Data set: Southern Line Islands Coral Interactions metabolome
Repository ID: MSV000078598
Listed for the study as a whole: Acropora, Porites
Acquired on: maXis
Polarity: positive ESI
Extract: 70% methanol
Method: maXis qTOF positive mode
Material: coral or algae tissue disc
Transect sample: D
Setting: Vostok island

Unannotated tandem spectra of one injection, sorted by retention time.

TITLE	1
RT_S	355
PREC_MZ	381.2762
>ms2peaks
347.169 [75]
335.152 [41]
325.285 [43]
313.198 [46]
306.911 [55]
275.950 [60]
248.160 [42]
233.104 [41]
205.115 [43]
196.050 [39]
195.134 [40]
193.129 [43]
173.134 [44]
171.060 [100]
163.018 [51]
133.017 [42]
109.099 [42]
105.071 [43]
END

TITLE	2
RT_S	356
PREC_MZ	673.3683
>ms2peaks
565.193 [82]
545.157 [89]
500.240 [85]
489.164 [89]
477.846 [93]
457.679 [85]
405.179 [84]
394.347 [95]
351.237 [78]
349.276 [82]
349.160 [78]
321.070 [76]
297.050 [76]
293.203 [85]
237.182 [84]
228.105 [91]
189.120 [84]
177.109 [100]
END

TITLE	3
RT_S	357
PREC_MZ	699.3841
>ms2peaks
697.354 [100]
632.336 [67]
617.212 [64]
580.496 [67]
463.034 [77]
438.186 [99]
425.298 [67]
422.115 [77]
337.232 [66]
333.176 [67]
301.188 [70]
301.115 [64]
285.864 [74]
257.227 [87]
224.148 [80]
211.174 [66]
163.114 [70]
105.065 [74]
END

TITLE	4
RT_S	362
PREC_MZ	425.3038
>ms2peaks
423.286 [35]
380.863 [26]
366.158 [27]
363.258 [31]
350.214 [32]
340.185 [24]
308.234 [31]
300.836 [25]
246.977 [25]
223.150 [27]
217.102 [38]
216.089 [46]
215.089 [100]
182.966 [30]
179.101 [27]
149.005 [27]
137.081 [25]
116.029 [27]
END

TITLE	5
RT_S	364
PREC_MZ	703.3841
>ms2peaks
700.018 [5]
552.257 [5]
501.295 [5]
487.514 [6]
453.162 [6]
439.204 [14]
438.196 [31]
437.193 [100]
402.655 [5]
377.263 [6]
217.156 [6]
210.076 [5]
207.147 [6]
201.110 [5]
187.149 [10]
163.117 [6]
123.943 [6]
120.091 [6]
END

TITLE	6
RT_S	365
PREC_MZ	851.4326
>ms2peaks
764.933 [20]
745.396 [19]
742.986 [22]
674.322 [23]
512.303 [21]
454.168 [19]
440.230 [20]
440.165 [24]
439.185 [21]
438.198 [50]
437.247 [28]
437.194 [100]
435.213 [21]
325.170 [22]
259.095 [22]
245.187 [22]
152.111 [24]
123.077 [20]
END

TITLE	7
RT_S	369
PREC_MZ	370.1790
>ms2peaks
366.127 [40]
317.145 [41]
301.134 [37]
289.132 [100]
284.164 [37]
273.147 [38]
268.251 [51]
263.985 [46]
258.274 [36]
236.037 [41]
208.105 [37]
204.090 [41]
189.163 [50]
182.030 [41]
159.129 [36]
147.031 [40]
121.094 [37]
91.053 [37]
END

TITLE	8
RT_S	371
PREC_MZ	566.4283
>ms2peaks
564.383 [26]
549.398 [33]
548.393 [38]
511.276 [21]
506.234 [41]
505.233 [65]
427.266 [17]
380.202 [22]
365.198 [24]
359.253 [21]
269.047 [19]
264.972 [18]
252.268 [19]
237.155 [19]
236.149 [100]
234.211 [24]
146.981 [59]
137.127 [19]
END

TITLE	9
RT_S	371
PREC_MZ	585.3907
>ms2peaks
566.405 [29]
432.081 [24]
425.371 [27]
424.306 [62]
423.313 [100]
396.027 [26]
323.134 [25]
319.219 [28]
317.208 [25]
291.127 [24]
289.150 [35]
271.185 [25]
263.128 [23]
200.117 [28]
181.080 [23]
175.151 [35]
149.107 [30]
129.920 [25]
END

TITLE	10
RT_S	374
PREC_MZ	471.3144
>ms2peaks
453.347 [20]
452.837 [17]
452.339 [31]
441.269 [18]
349.275 [18]
349.104 [17]
311.261 [18]
284.201 [17]
266.136 [16]
236.147 [100]
235.204 [18]
202.974 [17]
165.154 [18]
159.120 [18]
144.104 [20]
109.097 [16]
99.045 [18]
97.031 [17]
END

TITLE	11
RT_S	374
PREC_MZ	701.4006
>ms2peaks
525.333 [77]
475.247 [77]
471.199 [72]
451.716 [81]
439.179 [68]
438.668 [70]
417.258 [75]
403.233 [96]
400.190 [67]
390.287 [68]
378.276 [86]
364.066 [82]
283.205 [77]
269.224 [70]
207.141 [72]
199.130 [65]
185.112 [70]
104.104 [100]
END

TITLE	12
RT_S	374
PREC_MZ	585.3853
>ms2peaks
567.394 [20]
566.396 [26]
463.338 [16]
424.308 [28]
423.309 [100]
405.290 [17]
378.207 [20]
368.252 [14]
349.279 [14]
332.254 [21]
331.259 [31]
318.174 [15]
304.145 [14]
297.166 [14]
236.144 [22]
203.073 [14]
138.066 [15]
98.099 [14]
END
